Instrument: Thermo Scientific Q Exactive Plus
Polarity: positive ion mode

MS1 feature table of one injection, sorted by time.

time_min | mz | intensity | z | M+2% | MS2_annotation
1.49 | 219.134 | 1.2e7 | 1 | - |
1.49 | 175.107 | 1.2e7 | 1 | 1 |
1.49 | 118.086 | 4.7e6 | - | - |
1.55 | 233.113 | 1.5e7 | 1 | 1 |
1.56 | 247.129 | 1.5e7 | 1 | 1 |
1.56 | 229.118 | 6.4e6 | 1 | - |
1.61 | 132.102 | 4.7e8 | 1 | - |
1.61 | 133.105 | 3.0e7 | 1 | 1 |
1.61 | 261.144 | 1.2e7 | 1 | 1 |
1.61 | 152.056 | 6.4e6 | 1 | - |
1.62 | 86.096 | 8.5e7 | 1 | - |
1.68 | 137.046 | 7.4e6 | 1 | - |
1.77 | 88.076 | 4.5e6 | - | - | C4H10NO+
1.81 | 151.096 | 4.4e6 | 1 | - |
1.82 | 265.085 | 6.9e6 | 1 | 4 | C9H17N2O5S+
1.86 | 88.076 | 2.0e7 | - | - |
1.91 | 88.076 | 2.7e7 | - | - |
1.93 | 203.139 | 4.4e6 | 1 | - |
2.05 | 88.076 | 5.1e7 | 1 | - |
2.28 | 217.155 | 1.3e7 | 1 | - |
2.31 | 100.076 | 9.2e6 | - | - |
2.34 | 166.086 | 2.6e7 | - | - |
2.34 | 120.081 | 1.3e7 | - | - |
2.42 | 114.091 | 5.3e6 | - | - |
2.42 | 215.139 | 4.8e6 | 1 | - | Valylproline, C10H18N2O3 [M+H]+
2.43 | 120.081 | 3.9e7 | - | - |
2.44 | 166.086 | 8.4e7 | - | - |
2.58 | 100.075 | 2.4e7 | 1 | - |
2.64 | 120.081 | 1.4e8 | 1 | - |
2.64 | 121.084 | 1.2e7 | 1 | - |
2.65 | 166.086 | 2.8e8 | 1 | - |
2.65 | 103.054 | 9.9e6 | 1 | - |
2.70 | 114.091 | 5.8e6 | - | - |
2.90 | 114.091 | 6.3e6 | - | - |
2.90 | 246.145 | 5.0e6 | 1 | 1 |
2.96 | 203.139 | 5.6e6 | 1 | - |
3.16 | 189.123 | 9.1e6 | 1 | 1 | C8H17N2O3+
3.16 | 219.134 | 5.8e6 | 1 | 1 | Serylleucine, C9H18N2O4 [M+H]+
3.32 | 240.180 | 1.0e7 | 1 | - |
3.33 | 195.122 | 1.5e7 | 1 | 1 |
3.45 | 254.160 | 6.4e6 | 1 | 1 | C10H24NO6+
3.55 | 114.091 | 9.9e6 | - | - |
3.64 | 189.123 | 1.3e7 | 1 | - | C8H17N2O3+
3.65 | 114.091 | 1.1e7 | - | - |
3.66 | 233.149 | 7.6e6 | 1 | 1 |
3.71 | 114.091 | 1.2e7 | - | - |
3.85 | 114.091 | 1.4e7 | - | - |
3.86 | 243.134 | 5.9e6 | 1 | 1 |
3.87 | 261.144 | 1.7e7 | 1 | 1 | C11H21N2O5+
3.87 | 279.134 | 9.9e6 | 1 | 1 |
3.97 | 114.091 | 1.6e7 | - | - |
4.00 | 247.129 | 2.1e7 | 1 | 1 |
4.02 | 231.170 | 1.8e7 | 1 | 1 |
4.30 | 298.186 | 6.1e6 | 1 | 4 |
4.30 | 235.118 | 4.5e6 | 1 | - |
4.37 | 231.170 | 5.8e7 | 1 | 1 |
4.45 | 239.149 | 6.5e7 | 1 | 1 | C10H23O6+
4.45 | 256.175 | 2.1e7 | 1 | 1 |
4.45 | 286.140 | 1.1e7 | 1 | 1 | C12H20N3O5+
4.45 | 223.108 | 6.3e6 | 1 | - | Glycyl-L-phenylalanine, C11H14N2O3 [M+H]+
4.46 | 284.207 | 3.0e7 | 1 | 1 |
4.48 | 205.097 | 8.3e7 | 1 | 1 |
4.48 | 188.070 | 5.5e7 | 1 | - |
4.52 | 298.186 | 1.3e7 | 1 | 2 | C12H28NO7+
4.53 | 114.091 | 2.5e7 | 1 | - |
4.53 | 253.128 | 1.3e7 | 1 | 1 |
4.53 | 270.154 | 1.0e7 | 1 | 2 |
4.56 | 229.155 | 4.2e7 | 1 | - |
4.74 | 281.113 | 3.0e7 | 1 | 1 | C13H17N2O5+
4.80 | 231.170 | 2.6e7 | 1 | 1 |
4.90 | 295.129 | 4.7e7 | 1 | 2 |
4.94 | 342.212 | 5.6e6 | 1 | 2 |
5.02 | 114.091 | 3.6e7 | - | - |
5.03 | 300.201 | 6.9e7 | 1 | 2 | C12H26O7 [M+NH4]+
5.03 | 283.175 | 3.9e7 | 1 | 2 |
5.03 | 328.233 | 1.9e7 | 1 | 2 |
5.07 | 144.081 | 6.6e6 | 1 | - |
5.12 | 314.181 | 2.4e7 | 1 | 2 |
5.12 | 342.212 | 1.2e7 | 1 | 2 |
5.12 | 297.154 | 8.2e6 | 1 | 1 |
5.12 | 265.155 | 5.6e6 | 1 | 1 | Phenylalanylvaline, C14H20N2O3 [M+H]+
5.18 | 371.043 | 5.0e6 | 1 | 4 |
5.21 | 291.086 | 1.2e7 | 1 | 2 | C15H15O6+
5.25 | 114.091 | 4.2e7 | 1 | - |
5.25 | 253.164 | 5.2e6 | 1 | 1 |
5.27 | 245.186 | 1.5e7 | 1 | 1 |
5.35 | 130.159 | 1.1e7 | 1 | - |
5.48 | 344.228 | 9.6e7 | 1 | 2 | C14H30O8 [M+NH4]+
5.48 | 327.201 | 2.5e7 | 1 | 2 | C14H31O8+
5.48 | 372.259 | 1.5e7 | 1 | 2 |
5.51 | 263.139 | 6.5e6 | 1 | - |
5.52 | 265.155 | 5.1e6 | 1 | - |
5.56 | 270.149 | 5.5e6 | 1 | - |
5.59 | 358.207 | 2.6e7 | 1 | 7 |
5.59 | 386.238 | 6.4e6 | 1 | - |
5.59 | 341.180 | 5.1e6 | 1 | 2 |
5.70 | 245.186 | 2.7e7 | 1 | 1 |
5.73 | 314.217 | 5.7e6 | 1 | 2 |
5.82 | 227.128 | 7.2e6 | 1 | - |
5.82 | 406.207 | 5.6e6 | 1 | 3 | 12:4+3O fatty acyl hexoside, C18H28O9 [M+NH4]+
5.86 | 388.254 | 8.1e7 | 1 | 3 |
5.86 | 371.227 | 1.8e7 | 1 | 3 |
5.86 | 416.285 | 7.6e6 | 1 | 3 |
5.91 | 291.086 | 1.8e7 | 1 | 2 | C15H15O6+
5.98 | 402.233 | 2.7e7 | 1 | 3 |
5.98 | 385.207 | 4.3e6 | 1 | 9 |
6.00 | 245.186 | 1.1e7 | 1 | - |
6.12 | 358.243 | 5.3e6 | 1 | 2 |
6.13 | 595.165 | 4.3e6 | 1 | 6 |
6.19 | 432.280 | 8.3e7 | 1 | 3 |
6.19 | 415.253 | 1.6e7 | 1 | 3 |
6.19 | 460.311 | 7.7e6 | 1 | 4 |
6.19 | 328.196 | 4.8e6 | 1 | 2 | C13H30NO8+
6.32 | 446.259 | 2.3e7 | 1 | 3 |
6.32 | 114.091 | 1.4e7 | - | - |
6.49 | 504.337 | 6.4e6 | 1 | 5 |
6.50 | 476.306 | 7.2e7 | 1 | 4 |
6.50 | 459.280 | 1.5e7 | 1 | 4 |
6.50 | 372.223 | 4.4e6 | - | - |
6.53 | 227.128 | 1.1e7 | 1 | - | C12H19O4+
6.62 | 490.285 | 2.1e7 | 1 | 4 |
6.69 | 347.185 | 1.3e7 | 1 | 3 |
6.69 | 279.170 | 7.7e6 | 1 | 1 |
6.69 | 544.274 | 5.7e6 | 1 | 6 |
6.76 | 520.332 | 6.2e7 | 1 | 5 | undecaethylene glycol, C22H46O12 [M+NH4]+
6.76 | 548.363 | 5.0e6 | 1 | 6 |
6.77 | 503.305 | 1.3e7 | 1 | 5 |
6.81 | 114.091 | 1.3e7 | - | - |
6.87 | 416.249 | 4.9e6 | 1 | 3 |
6.89 | 534.311 | 2.1e7 | 1 | 5 |
6.96 | 488.271 | 7.6e6 | 1 | 3 |
6.97 | 433.112 | 1.4e8 | 1 | 4 |
7.01 | 564.358 | 6.0e7 | 1 | 6 |
7.01 | 547.331 | 1.2e7 | 1 | 6 |
7.13 | 578.338 | 1.6e7 | 1 | 6 |
7.19 | 460.275 | 4.9e6 | 1 | 4 |
7.24 | 608.384 | 4.9e7 | 1 | 7 | C26H58NO14+
7.24 | 296.183 | 1.1e7 | 2 | - |
7.24 | 591.358 | 7.8e6 | 1 | 7 |
7.24 | 304.696 | 6.4e6 | 2 | - |
7.25 | 291.097 | 3.0e7 | 1 | 1 |
7.36 | 622.364 | 1.4e7 | 1 | 7 |
7.44 | 335.222 | 3.3e7 | 2 | - |
7.44 | 652.411 | 3.1e7 | 1 | 7 |
7.44 | 326.709 | 2.6e7 | 2 | - |
7.44 | 318.196 | 2.1e7 | 2 | - |
7.56 | 666.390 | 1.0e7 | 1 | 8 |
7.56 | 342.212 | 8.7e6 | 2 | - |
7.56 | 333.699 | 5.8e6 | 2 | - |
7.63 | 357.235 | 4.7e7 | 2 | - |
7.63 | 348.722 | 3.2e7 | 2 | - |
7.63 | 340.209 | 2.3e7 | 2 | - |
7.63 | 696.436 | 1.8e7 | 1 | 8 |
7.75 | 364.225 | 1.6e7 | 2 | - |
7.75 | 710.416 | 5.2e6 | - | - |
7.76 | 355.712 | 8.5e6 | 2 | - |
7.76 | 347.199 | 4.8e6 | 2 | - |
7.81 | 379.248 | 5.6e7 | 2 | - |
7.81 | 370.735 | 3.6e7 | 2 | - |
7.81 | 362.222 | 2.3e7 | 2 | - |
7.81 | 740.462 | 1.1e7 | 1 | 10 |
7.85 | 114.091 | 1.1e7 | - | - |
7.93 | 386.238 | 2.2e7 | 2 | - |
7.93 | 377.725 | 1.0e7 | 2 | - |
7.93 | 369.212 | 5.2e6 | 2 | - |
7.97 | 401.261 | 6.5e7 | 2 | - |
7.97 | 392.748 | 3.7e7 | 2 | - |
7.97 | 384.235 | 2.1e7 | 2 | - |
7.97 | 784.489 | 9.1e6 | 1 | 11 |
7.97 | 415.277 | 4.5e6 | 2 | - |
8.05 | 360.165 | 5.9e6 | 1 | 3 |
8.09 | 408.251 | 2.1e7 | 2 | - |
8.09 | 399.738 | 1.0e7 | 2 | - |
8.09 | 391.225 | 5.4e6 | 2 | - |
8.13 | 423.274 | 6.4e7 | 2 | - |
8.13 | 414.761 | 3.7e7 | 2 | - |
8.13 | 406.248 | 2.0e7 | 2 | - |
8.13 | 828.515 | 5.4e6 | 1 | 10 |
8.25 | 430.264 | 2.1e7 | 2 | - |
8.25 | 421.751 | 1.1e7 | 2 | - |
8.25 | 413.238 | 5.9e6 | 2 | - |
8.28 | 445.287 | 5.7e7 | 2 | - |
8.28 | 436.774 | 3.5e7 | 2 | - |
8.28 | 428.261 | 1.9e7 | 2 | - |
8.37 | 114.091 | 9.9e6 | - | - |
8.37 | 404.191 | 8.8e6 | 1 | 3 |
8.40 | 452.277 | 2.1e7 | 2 | - |
8.40 | 443.764 | 1.1e7 | 2 | - |
8.40 | 435.251 | 5.6e6 | 2 | - |
8.41 | 467.300 | 5.5e7 | 2 | - |
8.41 | 458.787 | 2.9e7 | 2 | - |
8.41 | 450.274 | 1.5e7 | 2 | - |
8.48 | 114.091 | 1.0e7 | - | - |
8.53 | 474.290 | 2.0e7 | 2 | - |
8.53 | 465.777 | 9.5e6 | 2 | - |
8.53 | 457.264 | 4.6e6 | 2 | - |
8.55 | 489.313 | 5.0e7 | 2 | - |
8.55 | 480.800 | 2.6e7 | 2 | - |
8.55 | 98.984 | 1.1e7 | - | - |
8.56 | 472.287 | 1.4e7 | 2 | - |
